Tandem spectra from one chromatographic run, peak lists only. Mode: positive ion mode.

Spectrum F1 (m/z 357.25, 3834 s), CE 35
321.2302	160
339.2690	999

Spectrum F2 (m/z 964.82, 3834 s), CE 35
738.1911	127
792.4727	259
890.0244	49
903.9283	242
929.8492	194
946.9683	999

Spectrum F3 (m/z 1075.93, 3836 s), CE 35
477.4344	186
791.7487	999

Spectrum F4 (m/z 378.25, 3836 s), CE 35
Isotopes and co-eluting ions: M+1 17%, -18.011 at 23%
107.1301	56
133.0359	47
135.0643	107
138.9956	214
155.1030	120
168.9679	53
171.1475	81
181.0473	184
195.1572	615
203.0060	54
211.9183	74
214.8329	54
218.1398	102
243.0391	105
245.2153	75
263.0706	133
289.0394	272
329.1870	392
337.1124	95
341.8959	92
342.7369	501
346.7962	117
351.1641	118
360.1647	662
361.0737	999
370.2785	207

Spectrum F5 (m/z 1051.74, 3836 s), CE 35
633.4041	229
643.3781	999
941.2935	173

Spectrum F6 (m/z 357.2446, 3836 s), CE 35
226.9969	80
240.8125	50
283.2923	58
297.2408	47
321.2636	117
339.3438	999

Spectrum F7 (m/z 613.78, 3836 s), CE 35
354.2457	110
389.0474	52
447.2941	109
514.5765	106
524.1313	85
525.3672	79
554.2885	158
557.0694	149
567.4726	122
583.3755	300
595.2468	999
596.2695	50

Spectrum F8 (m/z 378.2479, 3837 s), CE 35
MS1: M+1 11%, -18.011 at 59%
113.0175	157
122.9736	332
124.8777	125
127.1494	60
141.0586	128
142.9564	72
149.1326	406
150.9878	273
156.9567	60
186.9020	204
189.0078	106
216.7804	100
245.2812	88
260.8485	100
267.2180	146
273.3236	77
291.1073	182
295.2135	65
306.9866	54
325.1945	465
333.3705	134
337.3817	141
342.3094	346
343.1039	381
360.3551	787
361.0789	999

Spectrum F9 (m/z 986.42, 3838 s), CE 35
324.1339	53
452.8669	58
524.7517	54
576.8730	404
634.1427	217
643.1862	487
785.7666	343
863.5988	174
871.5802	138
874.9840	158
906.4327	433
936.2141	895
962.2919	999
965.4124	544
968.6102	714
970.5229	46

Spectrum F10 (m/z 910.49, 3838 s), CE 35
590.0167	999
739.9858	375
822.8452	105
824.1202	410
825.2195	870
840.1638	469
879.3568	124
897.5622	105

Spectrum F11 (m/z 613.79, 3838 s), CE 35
228.0614	284
235.1666	870
313.2338	441
358.3188	402
365.8972	147
414.4138	999
449.0795	245
467.3555	270
515.4085	533
522.3615	702
523.3304	442
551.1196	500
554.0707	284
557.4053	245
577.3411	898
592.2440	695
595.4962	966
596.2045	858
604.5196	328

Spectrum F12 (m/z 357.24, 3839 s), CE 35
321.2989	103
339.2525	999

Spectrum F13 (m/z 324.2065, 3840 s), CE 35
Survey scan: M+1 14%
268.1680	999

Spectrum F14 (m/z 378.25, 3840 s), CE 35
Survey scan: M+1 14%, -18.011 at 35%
112.8804	215
125.1120	49
127.1059	126
133.1336	168
138.9306	96
144.9187	238
156.9001	109
165.1617	68
168.7927	240
181.0320	78
185.1407	52
190.9825	50
204.0992	59
209.1158	50
216.7683	250
219.1093	73
241.8641	55
311.0991	152
318.2758	215
329.0804	395
333.2823	108
333.9814	79
334.9547	107
342.2561	402
343.1602	344
350.3004	199
360.0656	999
361.2472	908

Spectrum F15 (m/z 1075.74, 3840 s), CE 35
731.9584	840
757.2853	999
915.3523	950

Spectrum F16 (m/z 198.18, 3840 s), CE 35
68.9472	469
70.8997	247
79.0611	79
81.0318	354
82.9728	999
92.9469	222
96.9433	766
99.0805	295
99.9605	405
107.0609	701
110.0448	43
110.9570	407
114.0780	513
115.8841	158
120.8750	53
124.9232	232
127.9565	160
135.0554	328
139.0392	99
140.0166	133
155.1629	80
162.9172	191
169.8628	192
177.0238	258
180.2065	682
180.9324	291

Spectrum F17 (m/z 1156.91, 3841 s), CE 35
602.7869	77
712.9720	43
742.3256	82
879.6575	91
967.5500	40
1094.7676	61
1122.9143	406
1130.1770	388
1130.8553	999
1132.5972	128

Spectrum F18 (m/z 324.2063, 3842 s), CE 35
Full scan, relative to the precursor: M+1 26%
268.2015	999

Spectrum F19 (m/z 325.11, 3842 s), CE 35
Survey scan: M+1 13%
268.1389	999
269.2246	628
288.8685	145
307.2231	119

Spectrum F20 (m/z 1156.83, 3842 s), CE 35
1123.1670	999

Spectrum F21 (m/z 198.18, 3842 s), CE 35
67.0085	132
68.9011	323
70.9805	211
71.9263	165
78.9230	346
81.0140	573
82.9570	999
84.9366	101
85.9886	123
93.0261	363
95.0373	397
96.9091	980
100.0478	200
106.9304	663
111.0470	300
114.0648	405
121.0154	382
125.1295	180
128.1296	607
135.0234	181
138.1329	280
139.0455	165
140.1815	243
141.9686	124
151.9771	92
157.0265	232
163.1779	159
179.9561	593

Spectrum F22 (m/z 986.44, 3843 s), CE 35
567.6065	999
754.5869	386
762.1521	399
882.5562	333
965.8978	614

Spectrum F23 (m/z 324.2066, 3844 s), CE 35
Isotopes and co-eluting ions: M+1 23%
268.1611	999

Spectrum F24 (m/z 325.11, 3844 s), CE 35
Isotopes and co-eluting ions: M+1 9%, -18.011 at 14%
253.0220	61
268.2122	999
269.3036	804
288.9348	268
307.2685	354

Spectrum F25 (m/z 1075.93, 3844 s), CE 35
733.2419	787
909.8051	205
932.8600	999
1026.6604	225

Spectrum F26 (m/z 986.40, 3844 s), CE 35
742.5447	67
884.9584	626
907.7544	111
926.9677	831
949.0820	625
949.8003	999
965.8469	676

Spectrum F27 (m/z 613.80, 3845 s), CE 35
243.0266	111
271.3262	276
279.2157	367
351.1539	294
352.9136	551
441.4037	147
493.5769	999
501.4709	395
521.2640	576
546.2650	156
577.6538	562
579.0784	490
595.3194	727
596.2789	492

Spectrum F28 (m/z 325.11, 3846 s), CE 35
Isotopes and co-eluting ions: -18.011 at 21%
268.1682	999
269.2637	786
270.9166	54
288.8207	137
307.1223	223

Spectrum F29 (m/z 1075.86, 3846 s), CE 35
385.8278	852
1053.2174	669
1057.2358	999

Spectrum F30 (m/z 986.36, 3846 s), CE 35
559.8988	214
577.1151	80
615.2299	327
712.3419	87
742.9167	165
767.6610	168
789.0953	121
792.1959	238
850.7424	78
908.4230	330
912.1226	56
914.0645	156
943.5848	450
945.6086	215
946.8079	56
954.0415	999
955.9491	52
959.3879	125
968.6665	775
970.8568	90
973.4227	243

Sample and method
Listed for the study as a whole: food metagenome, blank sample
Instrument: LTQ-FT (Thermo Fisher Scientific)
Run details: food: Liquid milk; organism: food metagenome
Dataset: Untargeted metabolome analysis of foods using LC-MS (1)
